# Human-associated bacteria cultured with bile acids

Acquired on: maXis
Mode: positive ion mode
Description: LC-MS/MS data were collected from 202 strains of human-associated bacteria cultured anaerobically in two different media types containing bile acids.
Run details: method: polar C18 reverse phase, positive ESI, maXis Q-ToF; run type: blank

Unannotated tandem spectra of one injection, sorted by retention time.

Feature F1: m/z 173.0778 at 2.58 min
mz,intensity
80.9852,10
84.9593,9
85.9450,11
88.0131,9
90.9038,100
92.9019,80
96.9356,6
112.9512,15
116.9313,7
117.9598,11
119.0448,7
126.9678,6
127.9733,4
131.9212,13
132.0133,7
133.1006,14
133.9255,5
137.9635,8
139.9521,11
146.0338,8
149.9412,8
150.0107,13
151.9377,10
169.9492,9

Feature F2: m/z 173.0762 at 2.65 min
mz,intensity
84.9572,8
88.9518,6
90.9033,100
92.9011,14
97.9359,9
97.9697,10
110.9100,10
118.9111,7
122.0186,7
131.9377,13
132.0044,9
132.9575,8
133.9418,9
134.9410,9
136.9074,5
145.0782,10
147.0544,9
171.0260,10

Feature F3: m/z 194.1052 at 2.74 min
mz,intensity
79.0539,4
91.0585,5
95.0495,5
105.0713,4
107.0508,18
108.0531,5
133.0240,6
135.0436,100
147.0800,12
149.0398,4
185.9273,4
186.9359,6

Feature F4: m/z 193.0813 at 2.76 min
mz,intensity
90.9036,6
104.9628,5
105.9510,6
107.0488,21
119.9663,8
125.0197,6
128.9492,7
129.9584,8
133.9596,8
134.0643,7
135.0440,100
141.9729,6
144.9796,5
151.9505,5
161.0920,6
170.9641,5
172.9772,6
176.0448,5
185.9256,10
190.0694,5
191.0653,6

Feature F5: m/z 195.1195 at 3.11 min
mz,intensity
77.0403,6
82.9354,7
84.9613,6
107.0479,26
108.0518,7
115.1326,6
115.9249,5
117.9318,4
123.0101,4
126.9727,4
131.9207,11
135.0448,100
154.9369,4
154.9654,4
155.0009,5
155.9782,5
195.1212,5

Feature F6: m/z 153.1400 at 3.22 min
mz,intensity
76.9308,7
79.0528,6
85.9411,12
90.9466,8
92.9025,12
95.0827,12
97.0731,19
97.9311,5
125.1049,12
129.9849,12
137.1116,11
153.1377,100

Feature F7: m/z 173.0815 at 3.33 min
mz,intensity
81.0683,18
83.9341,10
85.9446,22
88.9817,8
89.9088,9
90.9032,100
92.9000,37
95.0850,8
97.0124,12
98.0452,7
106.9593,21
118.0673,22
131.9292,7
133.9248,8
134.0603,8
146.0555,10
148.9794,11
149.9418,10
151.9353,6
167.9489,5

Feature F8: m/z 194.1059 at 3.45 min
mz,intensity
83.9281,10
92.8994,5
100.9677,6
103.0577,12
107.0493,40
108.0498,6
108.9565,5
113.9417,7
113.9620,5
114.9486,8
118.0358,7
126.1289,8
127.9797,6
135.0065,6
135.0440,100
135.1002,5
136.0465,8
137.9518,9
155.0342,6
155.0639,7
162.8973,5
165.9022,8
167.0564,5
171.0184,6
177.9138,6
183.0374,6
184.9377,6

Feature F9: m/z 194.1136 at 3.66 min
mz,intensity
90.9023,10
98.9869,6
107.0495,56
108.0518,9
113.9387,9
123.9621,19
126.9516,6
131.9232,6
135.0426,100
135.1014,5
135.1792,8
136.9314,7
141.9657,15
160.9101,5
164.9469,10
168.0316,9
170.9418,6
171.0425,7
176.9272,6
194.1167,14

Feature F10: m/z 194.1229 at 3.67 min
mz,intensity
92.9029,6
94.9811,5
104.9528,4
105.0687,20
107.0503,43
107.9304,4
133.0649,5
134.9443,7
135.0434,100
136.0462,14
136.0821,5
140.9547,4
142.0646,4
152.9509,4
154.9352,5
162.9114,5

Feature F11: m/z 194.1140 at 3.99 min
mz,intensity
76.9284,5
79.0560,8
84.9565,5
86.9716,6
90.9018,5
98.9844,5
99.9468,6
107.0499,54
113.9415,13
113.9894,6
120.9353,6
130.0166,10
135.0436,100
136.0470,14
136.9257,5
137.9613,7
140.9543,6
150.9829,8
151.0236,8
152.9547,7
154.9362,5
160.9185,5
163.1079,7
167.9955,5
168.9213,9
170.9593,10
175.9195,6
194.1157,9

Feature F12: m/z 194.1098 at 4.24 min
mz,intensity
74.9740,4
84.9621,4
91.0220,6
100.9285,4
107.0484,61
108.0519,11
108.9191,5
111.9481,5
120.9986,4
133.0673,7
135.0452,100
136.0473,15
167.9142,4
170.9991,5
188.9955,5
194.1113,4

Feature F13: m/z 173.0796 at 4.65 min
mz,intensity
83.9256,12
83.9742,6
90.9041,100
91.0556,8
92.9009,22
97.0062,9
97.9906,11
99.0041,31
107.9521,6
108.9160,4
112.9214,8
116.9747,10
118.9459,5
120.0544,9
131.9311,21
132.9322,6
133.9227,15
140.9512,8
149.9399,9
150.0132,10
151.9353,8

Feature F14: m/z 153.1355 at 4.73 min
mz,intensity
79.0520,5
85.9409,11
90.9473,14
92.8976,4
96.0809,10
96.9387,7
98.0860,8
124.0794,9
125.1049,6
127.0849,11
132.0408,13
136.1074,8
149.9592,5
153.1387,100

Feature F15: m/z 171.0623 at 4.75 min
mz,intensity
85.9439,8
88.9527,10
89.9074,18
90.9030,100
96.9340,7
99.0036,10
104.0117,7
113.9582,8
114.9458,9
116.9947,5
117.9339,9
118.9111,9
130.9651,10
131.9306,44
136.9960,8
140.9517,9

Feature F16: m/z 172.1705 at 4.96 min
mz,intensity
84.9583,13
85.9459,21
88.0117,5
88.9050,10
88.9485,8
90.9021,100
92.9022,19
96.9350,11
116.9164,13
118.9109,13
119.0342,8
120.9073,11
122.0173,12
125.9577,10
126.9984,25
129.9315,11
130.0656,15
130.9682,15
131.9282,13
132.0066,11
147.9648,11
149.9418,11
158.9865,11

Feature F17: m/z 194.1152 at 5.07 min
mz,intensity
84.9604,11
91.0563,5
98.9852,4
105.0754,6
107.0495,31
109.1077,8
115.9998,6
117.0322,5
117.9345,5
133.0979,8
135.0441,100
135.9883,5
136.0540,9
139.9652,7
167.9195,4
168.9221,9
183.9131,5
194.1159,5

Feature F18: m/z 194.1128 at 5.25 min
mz,intensity
82.9424,7
84.9600,10
90.9075,11
107.0489,52
111.0086,6
135.0436,100
136.0500,18
143.0372,8
150.9138,17
157.9847,8
167.9563,10
169.9594,8
180.9237,11

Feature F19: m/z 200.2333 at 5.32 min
mz,intensity
90.9444,5
91.0564,25
96.9386,20
97.9412,19
107.9520,7
113.9648,25
115.9597,9
115.9738,10
116.0002,6
117.9373,22
128.9507,100
134.9831,12
155.9702,12

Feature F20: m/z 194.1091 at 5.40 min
mz,intensity
84.9601,7
90.9021,7
92.9009,5
98.9768,4
99.0436,9
99.9937,11
100.9478,7
107.0491,59
108.0526,11
124.1179,6
126.0673,7
126.9666,7
131.9513,5
132.9249,7
135.0438,100
136.0438,21
141.9521,10
146.9317,10
152.9788,5
155.0638,4
159.0126,7
167.9132,6
168.9291,6
172.9884,6
178.9174,6
186.9358,7

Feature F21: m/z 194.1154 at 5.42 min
mz,intensity
75.9440,10
84.9619,15
91.0513,18
98.9744,9
107.0482,62
107.9300,11
107.9569,8
108.0520,8
113.9419,7
117.9344,7
121.0480,10
132.9691,8
133.9604,10
134.0717,7
135.0425,100
135.1745,7
136.0484,7
153.9520,6
160.1170,8
164.9866,5
167.0391,10
175.1469,11
180.9310,8

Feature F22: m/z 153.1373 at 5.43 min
mz,intensity
84.0821,11
84.9622,12
96.0858,17
107.0605,11
112.0079,13
112.9554,11
115.9376,8
148.9743,10
153.1369,100

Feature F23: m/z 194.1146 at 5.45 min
mz,intensity
83.9295,7
107.0482,49
108.0517,6
111.0101,7
116.9729,5
117.9977,7
118.0862,6
124.0558,11
126.9238,5
126.9928,5
130.8844,11
134.8918,8
135.0429,100
135.0939,11
136.0568,6
137.9543,6
140.9535,5
140.9840,6
150.9344,10
151.0666,6
160.9103,7
167.0571,5
169.9541,7
184.9445,7
194.1154,6

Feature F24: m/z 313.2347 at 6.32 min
mz,intensity
134.9604,67
150.1423,64
161.0086,63
162.0605,57
192.9747,83
221.0678,43
224.0119,42
251.1513,30
263.9042,68
265.1302,63
313.2390,100

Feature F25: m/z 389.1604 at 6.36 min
mz,intensity
91.0561,33
119.0480,11
120.9753,11
135.1148,9
150.9919,12
154.9999,9
171.0090,12
185.8882,10
200.9991,11
211.0233,40
212.0282,16
218.8641,9
228.9639,13
229.0372,19
242.7376,9
247.0453,100
248.0459,25
249.0426,14
253.0630,10
287.0547,25
288.0577,25
300.1263,9
305.0662,28
306.0726,12
307.0984,9
323.0723,26
324.0727,11
361.9909,11

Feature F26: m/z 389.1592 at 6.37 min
mz,intensity
86.0943,7
91.0539,25
117.9572,5
142.9400,7
149.0218,11
154.9866,6
167.0835,6
171.0080,6
175.0238,5
184.8897,6
211.0234,32
225.0411,12
229.0375,37
229.0652,11
230.0360,18
247.0450,100
248.0436,18
248.8613,7
249.0412,9
253.0727,12
268.9705,7
287.0546,24
288.0684,9
305.0706,21
314.0330,7
323.0799,59
324.0836,15
365.8094,5

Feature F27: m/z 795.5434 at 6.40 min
mz,intensity
148.9365,4
154.9803,6
170.9481,6
184.8911,7
216.9991,6
222.0166,7
268.8535,5
288.8590,4
313.7650,5
314.9466,5
326.9504,4
327.1926,11
363.2558,6
375.2423,8
377.1964,6
525.0144,7
529.8929,5
540.9514,5
553.0530,8
567.0743,6
664.9974,7
737.8108,4
740.5078,7
753.0439,7
759.7767,5
795.5438,100

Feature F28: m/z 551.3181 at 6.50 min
mz,intensity
131.0504,6
133.0691,8
145.0140,8
181.0498,6
193.0750,11
219.0360,8
227.0750,7
260.1187,6
261.1270,9
277.0558,8
286.0333,6
299.1261,7
303.1407,7
310.9496,9
329.3038,7
356.8392,9
400.9434,7
403.2061,6
410.0914,6
427.2269,7
435.2739,11
437.2197,6
440.2082,8
456.1962,9
469.3438,8
487.0938,7
549.2395,9
551.3182,100

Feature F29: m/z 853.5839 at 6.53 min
mz,intensity
121.9530,10
176.9774,10
184.8859,6
272.9544,8
321.1151,8
365.9410,11
399.1733,6
420.7505,10
424.7595,8
439.0851,9
446.8133,6
455.8101,7
473.8226,9
503.8073,8
517.1689,8
537.3013,12
553.2576,6
562.0656,6
597.9850,7
620.9453,6
668.9891,6
688.8715,7
733.1043,8
786.1395,13
786.9239,7
828.9972,6
846.8303,9
853.5922,100

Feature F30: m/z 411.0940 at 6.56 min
mz,intensity
119.0872,6
155.9628,9
159.0792,7
177.9808,10
184.8799,7
185.0082,9
223.8052,6
231.0729,7
242.2434,6
249.2244,8
271.9507,10
272.9749,11
277.1083,8
285.1132,7
286.9866,8
289.9453,5
298.9193,5
299.0342,9
345.7971,7
366.9918,6
369.1486,9
398.8068,8
409.0672,8
409.1906,7
411.0960,100

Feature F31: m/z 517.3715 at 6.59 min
mz,intensity
109.0997,10
165.1186,9
170.0052,6
184.8898,6
185.0091,7
196.9194,13
209.1528,5
214.9273,8
219.9317,7
224.9557,5
234.8387,5
242.8562,7
246.9931,7
294.1546,7
302.1286,5
329.2466,7
342.9499,8
359.2574,7
375.7160,5
390.6851,5
399.2116,6
406.7751,9
427.0327,6
431.2680,8
445.1269,6
479.2609,5
515.3657,5
517.3721,100

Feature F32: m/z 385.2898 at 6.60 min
mz,intensity
137.0956,2
172.9740,3
177.1643,3
181.9921,2
184.8880,2
189.0031,3
207.0310,2
221.1144,2
223.0650,4
225.0428,13
252.8792,3
256.9343,2
281.0464,5
297.7318,3
336.3650,2
338.3532,5
383.2808,2
385.2940,100

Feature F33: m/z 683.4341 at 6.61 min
mz,intensity
82.9430,5
118.9819,3
179.9651,5
193.8814,4
232.8584,6
253.1537,5
259.0139,6
267.0981,6
274.8537,4
279.1109,6
284.8154,3
285.8204,4
295.2308,7
330.8151,3
352.2550,5
355.2574,6
394.0927,5
446.7146,4
477.0016,4
480.7708,6
503.3506,6
508.0306,5
567.2079,6
597.3276,4
608.7505,4
638.2963,6
639.2469,4
683.4344,100

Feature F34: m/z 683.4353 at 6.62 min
mz,intensity
100.0370,7
115.9634,7
121.0321,7
170.0877,11
190.8968,6
195.1068,9
226.9404,7
246.1204,8
271.8553,8
309.0701,5
312.8217,7
385.0533,12
385.1808,7
405.7854,9
428.8074,6
465.0247,7
468.1192,5
524.6611,6
538.8652,6
550.0904,6
583.1205,7
584.3724,8
618.9825,8
624.1317,8
644.1404,6
654.0412,8
680.9603,8
683.4365,100

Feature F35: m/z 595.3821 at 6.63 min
mz,intensity
97.0981,6
123.0463,7
123.1154,4
127.0387,9
137.0602,4
147.1010,10
184.8866,9
213.0576,9
230.0259,6
233.0483,5
268.9807,5
269.9349,5
281.0815,5
287.0912,5
304.8313,7
307.1607,9
331.0562,7
332.9742,6
334.8183,5
338.3386,9
344.2329,8
355.0347,6
397.1828,5
451.9322,7
494.7028,4
503.2802,4
550.0321,5
595.3811,100

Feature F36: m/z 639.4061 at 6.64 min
mz,intensity
162.9057,9
216.9745,5
272.8932,5
280.8913,9
282.1526,7
311.3026,8
325.2058,7
326.8144,7
355.0760,7
360.2158,6
375.1989,5
409.9454,9
412.0789,7
423.0215,6
441.0341,8
443.2721,5
453.1158,6
473.2296,5
475.2883,6
507.0092,5
553.0914,6
588.4393,8
601.4166,5
610.4439,6
636.3618,5
637.1147,38
637.5497,6
639.4120,100

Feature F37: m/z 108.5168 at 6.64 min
mz,intensity
79.9961,32
84.9461,27
88.0041,100
98.9583,49
102.9554,22
106.0166,24

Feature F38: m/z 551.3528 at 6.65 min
mz,intensity
98.9601,5
119.0513,12
120.0599,9
121.9091,5
222.9015,8
273.8421,10
276.9345,10
281.1219,9
295.2815,8
309.0006,12
323.2053,8
336.9254,8
346.7946,18
349.2720,10
355.1525,6
379.0178,8
418.8977,6
445.1880,12
482.8256,9
494.0093,10
531.3752,16
548.2652,13
548.3964,10
549.3804,5
551.3557,100

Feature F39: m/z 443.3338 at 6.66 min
mz,intensity
89.9678,4
90.9733,12
123.0217,7
124.0742,9
127.0755,5
145.0839,6
146.1077,5
159.9990,5
170.9754,6
177.1648,6
184.8869,5
186.8951,5
201.0483,5
202.0364,7
209.0837,6
232.0061,5
242.8497,5
255.2346,5
286.7826,4
294.8267,5
307.8083,6
308.3023,7
385.2928,5
441.3182,10
441.4782,4
443.3333,100

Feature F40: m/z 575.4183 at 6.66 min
mz,intensity
90.9754,7
133.0856,5
158.9649,6
162.9020,7
167.1361,5
172.1312,6
184.8888,7
239.8824,6
299.0948,7
315.1914,7
321.2363,7
324.2967,7
324.9930,10
333.9521,7
341.0213,5
344.7945,4
346.8008,6
349.2270,4
370.1394,7
371.0376,6
418.6866,6
506.1180,5
511.0262,7
530.0967,3
557.0915,7
575.4127,100

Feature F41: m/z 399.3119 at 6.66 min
mz,intensity
78.0275,7
80.9470,15
83.0844,15
99.0759,11
109.1013,12
115.9616,17
117.9559,6
131.9787,11
157.0180,12
167.0654,12
177.9471,7
183.1124,11
184.8953,14
227.9612,11
243.1764,10
253.9022,8
289.7836,11
289.9793,9
291.0883,8
311.7882,7
324.8713,8
329.1686,8
337.2159,8
337.2332,9
340.8012,7
357.1508,10
397.2990,15
399.3076,100

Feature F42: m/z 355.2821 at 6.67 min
mz,intensity
77.0033,9
90.9779,10
91.0578,7
95.0148,9
96.9967,7
101.0414,7
104.0221,8
113.0407,13
119.0494,13
133.0657,7
136.0213,9
140.9849,7
146.9901,8
165.0949,10
184.8817,8
200.9713,7
213.1119,9
248.9009,9
276.8727,7
284.8096,8
297.2560,11
307.1834,7
313.2153,10
315.2672,9
316.2676,9
353.1835,8
353.2630,8
355.2804,100

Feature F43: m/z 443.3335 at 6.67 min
mz,intensity
77.9432,4
90.9736,3
116.0858,4
135.0260,4
175.0138,6
184.8922,5
185.8843,3
191.0522,5
199.0069,3
203.1957,4
208.8711,3
230.0684,3
249.1830,3
262.8704,4
301.1384,3
305.2834,5
309.1498,5
309.7964,3
312.2979,3
315.1912,2
323.8154,3
341.8164,4
349.0145,5
384.2579,2
387.1704,4
438.8536,3
441.3145,13
443.3338,100

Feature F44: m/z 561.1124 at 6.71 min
mz,intensity
90.9778,26
135.0041,18
231.8808,20
242.8511,19
245.0229,18
245.1498,16
261.1400,12
261.8493,21
261.9785,23
264.9383,20
268.8200,20
269.8644,15
298.8237,22
311.2994,18
342.9257,17
355.1628,20
391.2846,25
432.0828,20
438.1146,27
476.1645,22
483.9997,20
517.2872,18
520.2536,16
531.7902,31
558.5173,21
559.3879,58
561.1112,100

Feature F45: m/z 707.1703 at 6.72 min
mz,intensity
82.9436,4
83.0607,4
89.0615,5
162.9043,5
184.8986,5
202.8957,4
226.0489,5
235.1607,5
260.8123,4
261.0273,4
298.0923,5
301.1407,4
335.8387,3
355.0645,7
357.0671,7
371.7243,4
371.8108,4
398.0457,4
479.2800,4
488.2833,5
537.3123,5
644.9503,4
664.9564,5
667.4970,4
687.7692,5
705.2437,5
705.5594,5
707.1729,100

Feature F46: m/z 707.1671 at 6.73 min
mz,intensity
98.9615,2
117.9566,2
140.0658,2
197.9171,2
216.0951,2
223.0629,4
279.1191,2
279.1666,3
281.0562,5
286.0226,3
299.0604,3
317.2077,2
325.9807,2
337.2371,3
340.8810,3
355.0700,3
357.7745,2
399.2039,2
406.7522,4
431.0883,2
535.1275,2
553.3736,2
605.9463,3
606.3073,2
643.9777,3
703.3501,2
703.4529,3
707.1663,100

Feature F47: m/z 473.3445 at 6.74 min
mz,intensity
90.9780,7
116.9690,4
150.9779,7
164.9008,6
184.8859,13
195.0562,4
200.9526,6
208.9239,9
213.0555,5
214.9343,7
286.8124,6
302.8321,6
312.9846,5
315.1187,6
334.7533,6
348.6705,5
351.2052,4
368.8220,5
385.2299,5
416.3147,5
431.0352,4
469.8204,7
470.3947,12
471.0568,6
471.2856,5
471.3259,5
473.3443,100

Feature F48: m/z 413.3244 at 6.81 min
mz,intensity
84.0611,6
115.9633,6
119.0845,11
121.9670,9
135.0771,7
157.0280,6
158.0185,8
184.8863,19
189.1044,11
225.1268,7
233.8916,7
235.1409,10
251.9401,7
268.8977,6
279.9409,6
282.2698,7
283.8017,7
293.0993,7
296.9663,5
304.9771,7
309.1909,6
371.1477,5
373.2181,4
413.3240,100

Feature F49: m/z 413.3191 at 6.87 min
mz,intensity
102.0438,8
119.0896,11
137.0960,6
137.1339,11
140.0662,12
143.9465,8
159.9884,13
171.0106,10
177.0967,11
186.9652,7
189.1528,10
199.0459,6
210.0199,12
226.1857,16
286.8107,8
287.1204,8
299.1214,9
303.8076,7
315.8181,7
316.1635,8
319.7902,9
343.2040,11
355.3051,13
370.1528,7
390.2818,6
394.3705,6
413.3187,100

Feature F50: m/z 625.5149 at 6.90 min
mz,intensity
393.9708,5
455.9883,4
477.9874,6
540.0027,13
622.0285,100
623.0286,24

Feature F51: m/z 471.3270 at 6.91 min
mz,intensity
82.9444,6
121.1016,10
135.0030,6
164.9076,8
172.1143,10
174.9448,10
191.9825,7
198.9567,7
200.9484,7
209.9260,7
227.1944,7
233.0937,9
240.2345,12
258.9039,9
299.8663,8
304.0173,7
312.9848,6
316.9801,7
371.7735,8
373.8490,7
381.2237,8
397.1329,10
434.4395,7
451.2083,9
453.7835,8
469.1989,11
469.3446,7
471.3313,100
